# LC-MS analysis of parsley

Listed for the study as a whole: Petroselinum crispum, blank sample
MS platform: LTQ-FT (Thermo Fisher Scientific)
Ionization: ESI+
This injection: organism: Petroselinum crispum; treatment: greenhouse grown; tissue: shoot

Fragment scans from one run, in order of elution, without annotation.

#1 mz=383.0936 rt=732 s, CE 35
148.0460 4
203.0445 49
221.0891 47
230.8600 10
253.8428 14
263.2417 25
265.1682 5
292.2284 23
293.0671 38
323.0030 13
346.1931 16
346.9322 19
365.0892 100
366.8202 6

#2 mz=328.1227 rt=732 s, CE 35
123.0700 13
130.1172 6
148.0596 75
164.1445 11
223.2638 10
251.1815 6
253.1240 7
270.2114 22
271.9311 12
282.0293 18
309.0338 8
310.2535 100
313.3789 7
318.8801 26

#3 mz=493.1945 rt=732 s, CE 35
147.9812 100
149.0495 42
165.1224 4
166.1252 3
183.0078 12
184.1097 15
344.7479 4
345.9852 8
372.3589 3

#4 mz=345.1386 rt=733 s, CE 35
146.9960 14
164.9831 13
183.0119 100

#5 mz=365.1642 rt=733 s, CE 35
132.0493 4
202.9160 22
223.9974 4
245.0359 7
274.2137 100
274.9555 18
283.3087 14
305.2037 52
306.3799 6
307.2979 7
347.1216 6
355.2898 8

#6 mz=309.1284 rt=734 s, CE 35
273.1039 22
291.0424 100

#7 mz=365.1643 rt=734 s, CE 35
128.8579 3
203.0205 12
206.9529 3
274.1489 100
275.1152 6
284.0832 8
305.0911 25
346.8632 6

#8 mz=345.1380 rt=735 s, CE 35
129.0181 3
146.9648 12
165.0413 12
183.0191 100

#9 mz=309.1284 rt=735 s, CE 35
273.0977 21
291.0985 100

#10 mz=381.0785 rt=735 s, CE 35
128.9696 5
182.9999 6
183.8180 5
201.0781 5
217.2396 5
218.1867 18
219.0748 10
249.0515 4
265.0825 6
277.0601 12
290.1516 100
291.1150 28
318.9009 8
363.0378 9

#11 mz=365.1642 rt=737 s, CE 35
124.1085 8
132.9117 4
147.9928 4
173.9778 14
204.0439 37
205.0692 27
205.9404 4
224.1118 4
237.1728 11
246.1260 4
261.1861 6
275.2446 100
276.1972 15
306.2013 16

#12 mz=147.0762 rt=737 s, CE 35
129.9594 100

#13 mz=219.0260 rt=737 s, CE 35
84.0279 25
89.9837 17
129.9426 100
156.0935 5
172.0467 3
173.9923 13
190.9527 5
200.0044 8
201.0792 19
202.0823 9

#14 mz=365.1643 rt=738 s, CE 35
126.1492 5
138.0844 5
144.0465 10
174.0117 17
185.8565 4
204.1112 81
205.1498 5
237.1467 25
275.2209 100
275.9786 7
305.0625 8
306.2787 6
322.3159 5
348.1710 45

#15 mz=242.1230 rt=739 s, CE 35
79.9232 100
137.9656 19
163.8883 32
169.0419 25
179.9293 11
182.1087 79
183.0919 41
188.2433 10
196.0757 26
200.1363 66
206.2162 20
224.0058 54
227.1890 16
233.1738 14

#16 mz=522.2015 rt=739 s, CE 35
148.0049 100
165.0148 4
183.0388 80
282.2632 4
324.8629 9
340.1260 28
374.7058 8
486.2715 8
487.0215 4
504.3750 6

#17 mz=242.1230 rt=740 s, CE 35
79.9973 100
95.0516 4
98.1263 5
129.9984 5
146.1355 6
162.9205 8
164.0394 10
182.1391 9
183.1363 19
195.8602 5
198.1673 6
200.1660 20
206.2334 16
224.0353 43

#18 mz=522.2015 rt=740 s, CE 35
148.0210 100
165.0546 11
182.9979 69
254.7347 5
339.9200 32
504.1118 11
504.8364 9

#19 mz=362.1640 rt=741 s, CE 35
133.1198 31
182.8458 47
203.1149 100
215.2388 9
222.1254 15
225.9760 16
230.0405 9
240.8599 27
268.3053 11
269.0799 15
281.1592 80
325.0749 29
332.3687 20
344.8466 88

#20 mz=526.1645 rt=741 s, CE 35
355.2427 57
362.3744 24
365.1376 59
428.2581 100
437.2030 45
508.1653 20

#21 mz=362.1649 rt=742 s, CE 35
179.9811 23
181.2166 18
182.9158 33
203.0578 40
215.0378 16
231.7591 9
268.9698 16
287.1249 46
317.2341 16
320.1825 28
327.3959 10
344.1504 100
345.2339 59
353.1518 18

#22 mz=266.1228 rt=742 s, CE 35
83.8726 5
102.1330 5
119.9708 25
182.9277 19
185.9868 4
206.1636 5
230.1998 11
231.1089 7
248.1372 100
248.9932 7

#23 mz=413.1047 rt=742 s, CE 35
148.1195 8
220.9633 100
229.0941 7
230.9946 56
231.8703 9
233.1181 4
248.7642 22
255.2775 18
291.1221 10
305.1468 12
308.9874 9
315.6701 4
353.3309 12
395.1615 24

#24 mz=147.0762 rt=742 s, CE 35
68.8876 6
102.9639 4
129.9298 100

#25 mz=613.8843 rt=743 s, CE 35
356.0496 100
410.0097 68
597.0728 37

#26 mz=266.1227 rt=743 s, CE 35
101.9404 7
120.0574 32
182.9838 8
217.9591 5
230.2065 9
231.0505 19
248.0860 100
248.9179 4
251.2009 3

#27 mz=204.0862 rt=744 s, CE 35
113.8880 51
125.9732 7
137.9453 3
143.9697 5
144.9856 4
156.0399 3
157.9899 100
167.9830 11
186.0167 12

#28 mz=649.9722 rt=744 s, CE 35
412.5585 85
463.2203 100

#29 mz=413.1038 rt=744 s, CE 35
170.8516 6
221.0951 100
231.0990 41
231.9178 6
232.8777 6
248.0966 23
283.8073 6
290.1571 8
316.1133 8
329.6845 4
350.1526 5
353.0220 12
394.2022 11
395.2121 15

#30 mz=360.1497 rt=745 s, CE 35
127.0550 15
180.9693 61
186.0782 34
204.1709 19
222.2625 25
245.2959 43
263.7971 86
286.3517 68
303.3760 45
325.0589 79
342.2121 100
343.1643 53
